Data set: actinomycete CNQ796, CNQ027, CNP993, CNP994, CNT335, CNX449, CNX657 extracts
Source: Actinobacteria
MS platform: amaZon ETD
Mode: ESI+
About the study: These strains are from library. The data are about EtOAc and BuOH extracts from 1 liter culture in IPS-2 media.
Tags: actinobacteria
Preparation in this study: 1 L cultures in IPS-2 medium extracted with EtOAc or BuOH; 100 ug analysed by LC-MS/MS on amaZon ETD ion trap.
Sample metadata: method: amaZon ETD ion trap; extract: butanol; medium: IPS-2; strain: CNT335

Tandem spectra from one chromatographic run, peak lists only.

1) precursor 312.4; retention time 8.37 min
295.1 999
296.1 732
275.2 604
301.9 603
252.1 504
293.2 468
253.2 411
268.1 394
184.3 383
294.0 348

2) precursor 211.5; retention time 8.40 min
183.3 999
194.3 763
193.3 754
173.2 529
179.3 485
142.6 408
192.2 276
171.3 266
173.4 229
169.2 209

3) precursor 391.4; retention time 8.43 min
279.1 999
373.2 691
149.3 646
374.2 572
261.2 568
375.2 499
355.0 371
372.1 308
344.2 277
333.1 221

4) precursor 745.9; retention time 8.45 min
677.5 999
661.5 786
730.5 615
493.4 605
663.5 453
591.5 421
593.5 405
662.5 347
736.4 273
687.6 254

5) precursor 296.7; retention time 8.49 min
164.4 999
278.1 632
279.3 522
237.2 263
250.1 246
235.1 243
277.2 236
136.4 225
255.9 167
280.9 161

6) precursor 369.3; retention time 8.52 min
352.1 999
334.1 928
355.1 804
353.1 706
351.3 611
350.0 461
328.0 459
327.1 348
329.1 329
299.1 308

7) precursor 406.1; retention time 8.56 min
389.1 999
387.2 919
388.1 534
379.0 292
386.1 275
398.1 274
308.1 273
396.7 262
362.0 258
389.9 240

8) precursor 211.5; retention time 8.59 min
183.3 999
173.1 930
166.4 295
148.1 275
183.6 274
195.3 257
197.2 256
193.4 248
155.5 222
201.6 210

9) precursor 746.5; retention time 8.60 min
677.5 999
729.7 704
509.4 591
679.6 535
661.5 410
711.0 379
493.3 347
424.2 286
687.8 286
591.3 280

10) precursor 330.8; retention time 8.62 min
313.3 999
213.2 677
314.2 472
199.3 305
311.2 267
185.4 254
171.3 251
285.4 211
313.6 206
324.0 200

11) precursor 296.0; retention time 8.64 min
278.1 999
164.4 798
277.2 512
276.1 505
279.2 375
249.3 265
281.8 264
266.2 264
183.3 172
275.2 151

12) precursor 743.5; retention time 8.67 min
503.1 999
429.1 650
299.1 621
504.2 490
663.5 464
355.0 445
430.1 378
661.4 359
300.1 356
359.1 330

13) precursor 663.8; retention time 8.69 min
607.4 999
551.3 898
552.3 414
608.4 291
495.3 279
553.4 200
496.3 158
551.6 141
644.3 127
626.1 122

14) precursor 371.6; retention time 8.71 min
355.1 999
334.0 699
335.0 439
356.1 436
353.2 408
351.9 329
336.0 308
326.2 219
364.4 217
283.5 217

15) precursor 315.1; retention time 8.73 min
297.0 999
296.1 894
227.2 548
299.0 478
199.2 465
270.1 373
298.0 330
285.9 307
254.1 294
298.3 289

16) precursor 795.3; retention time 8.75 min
757.1 999
664.2 628
757.8 620
602.3 508
739.4 438
603.9 432
723.6 425
677.8 422
767.6 422
689.6 417

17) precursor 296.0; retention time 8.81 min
164.3 999
279.1 690
278.2 570
277.2 442
253.4 307
276.1 284
250.1 268
271.7 236
178.2 235
258.1 230

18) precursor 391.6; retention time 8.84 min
149.3 999
279.1 686
372.1 583
375.1 581
373.1 562
374.1 538
355.2 525
357.1 362
328.1 352
261.2 349

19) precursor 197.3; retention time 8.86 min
179.3 999
180.2 819
159.2 690
166.3 517
169.3 478
155.2 388
181.2 352
128.8 338
187.8 309
144.3 309

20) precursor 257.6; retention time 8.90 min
239.2 999
197.2 562
195.3 413
213.2 383
237.9 334
241.2 312
212.2 299
201.3 280
232.0 267
147.7 263

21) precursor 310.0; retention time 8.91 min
291.0 999
293.1 673
292.2 503
282.3 468
290.2 428
283.1 342
294.3 296
265.1 294
209.3 261
152.4 249

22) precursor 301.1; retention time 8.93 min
284.1 999
213.3 893
282.2 836
283.1 558
263.9 553
265.0 549
256.3 511
270.9 482
270.1 459
258.3 453

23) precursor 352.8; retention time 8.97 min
329.3 999
330.3 200
329.6 103
333.2 62
331.4 49
334.2 43
309.4 43
335.2 42
331.6 42
324.0 32

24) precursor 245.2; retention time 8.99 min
199.2 999
227.1 959
229.1 678
226.2 615
218.5 350
228.1 344
155.4 300
226.4 293
138.8 281
132.5 261

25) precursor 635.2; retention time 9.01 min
617.5 999
531.5 370
557.0 360
624.0 343
521.3 332
517.5 273
615.1 258
598.8 222
453.3 212
474.1 209

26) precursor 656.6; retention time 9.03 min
619.0 999
620.2 681
397.2 673
496.1 633
637.2 526
638.1 500
497.1 485
543.1 480
561.5 471
578.4 401

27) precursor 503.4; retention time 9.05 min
486.2 999
484.1 971
488.8 786
299.0 728
415.0 702
479.3 671
371.1 656
301.0 636
485.2 577
284.2 562

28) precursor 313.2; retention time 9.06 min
253.3 999
295.1 981
284.3 934
296.2 763
294.2 628
271.1 601
252.4 563
285.3 557
268.2 516
282.1 429

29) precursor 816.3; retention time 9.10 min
355.1 999
357.1 304
503.1 228
355.3 217
778.9 164
796.7 148
429.1 141
745.9 134
791.9 128
770.4 89

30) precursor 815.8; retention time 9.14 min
355.1 999
269.0 242
777.7 181
796.8 180
299.2 168
357.0 130
436.6 123
356.2 123
355.3 112
640.9 108
